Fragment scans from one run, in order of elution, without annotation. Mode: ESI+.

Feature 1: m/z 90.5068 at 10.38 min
55.9346;22
56.9651;60
57.9351;100
59.9305;32
72.9373;12

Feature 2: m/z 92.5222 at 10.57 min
52.0186;14
59.9305;100
61.9280;25
62.9293;5
63.9276;4

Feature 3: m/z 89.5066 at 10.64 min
54.9379;5
55.9348;36
56.9650;29
57.9351;100
72.9372;20

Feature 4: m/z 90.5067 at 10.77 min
55.9347;18
56.9651;45
57.9351;100
59.9306;29
72.9371;6

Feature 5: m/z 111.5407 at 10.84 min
57.9351;100
59.9304;50
91.9250;8
98.1477;5

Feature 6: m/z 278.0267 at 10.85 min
56.9651;100
91.9249;6
231.9953;41
236.0716;8
250.0056;45
269.2737;5
273.0233;6

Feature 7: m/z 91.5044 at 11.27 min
52.0185;5
56.9650;34
57.9351;100
59.9304;61

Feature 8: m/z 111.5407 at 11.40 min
57.9351;100
59.8166;4
59.9305;48

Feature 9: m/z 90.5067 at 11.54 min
55.9347;10
56.9651;26
57.9351;100
59.9305;26

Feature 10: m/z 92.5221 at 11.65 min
52.0185;16
59.9305;100
61.9280;26

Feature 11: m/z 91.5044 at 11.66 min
56.9651;33
57.9351;100
59.9305;65
61.9281;5

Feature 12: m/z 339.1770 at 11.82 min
55.0545;22
56.9651;10
57.0701;13
69.0698;9
83.0855;9
162.8634;6
179.1659;6
221.1078;6
278.9672;6
339.1775;100

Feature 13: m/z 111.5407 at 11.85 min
57.9351;100
59.9305;57
84.3508;4
89.0023;4

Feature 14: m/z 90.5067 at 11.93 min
55.9347;11
56.9651;26
57.9351;100
59.9305;31
72.9372;7

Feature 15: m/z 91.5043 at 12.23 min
52.0185;4
56.9651;19
57.9351;100
59.9305;57

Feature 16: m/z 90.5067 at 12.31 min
55.9347;8
56.9651;17
57.9351;100
59.9305;31

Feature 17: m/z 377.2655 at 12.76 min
56.9651;56
57.0701;13
85.0423;6
87.0354;6
184.0735;8
289.2493;8
377.2665;100

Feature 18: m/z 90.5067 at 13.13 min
55.9348;7
56.9651;15
57.9351;100
59.9305;32
72.9372;4

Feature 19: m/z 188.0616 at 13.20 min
53.0024;5
55.9347;35
56.9651;100
57.0702;55
59.9305;63
61.9281;15
72.9369;10
77.9411;8
90.9478;8
106.9045;14
118.9673;30
120.8870;7
141.0208;6
164.9841;6

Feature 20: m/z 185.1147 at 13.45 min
55.0546;16
57.9351;100
58.9430;9
61.9281;4
69.0700;4
75.9455;8
93.9560;8
115.9642;5
116.9718;30
117.9797;17
132.9670;8
161.9696;9

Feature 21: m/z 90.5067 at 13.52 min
55.9347;6
56.9651;11
57.9351;100
59.9305;30
72.9372;4

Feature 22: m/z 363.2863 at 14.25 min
54.0105;5
79.9317;6
121.9074;6
143.9588;6
184.0737;10
363.2879;100

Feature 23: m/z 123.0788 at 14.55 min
56.9651;100
88.0230;10
91.9262;5

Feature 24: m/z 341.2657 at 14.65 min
52.0816;4
57.0701;6
80.9471;4
80.9668;4
98.0618;4
184.0730;31
262.2515;8
341.2655;100

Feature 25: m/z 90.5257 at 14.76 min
55.9347;12
56.9650;7
57.9351;100
59.9305;31
72.9371;5

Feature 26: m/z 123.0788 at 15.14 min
51.0233;5
51.0724;5
56.9650;30
82.0525;100
83.0603;6

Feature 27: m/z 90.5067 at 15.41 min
55.9348;20
57.9351;100
59.9305;28
72.9373;9

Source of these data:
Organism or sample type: Homo sapiens
Acquired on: Q Exactive
Clinical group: first episode psychosis
Material: plasma
Data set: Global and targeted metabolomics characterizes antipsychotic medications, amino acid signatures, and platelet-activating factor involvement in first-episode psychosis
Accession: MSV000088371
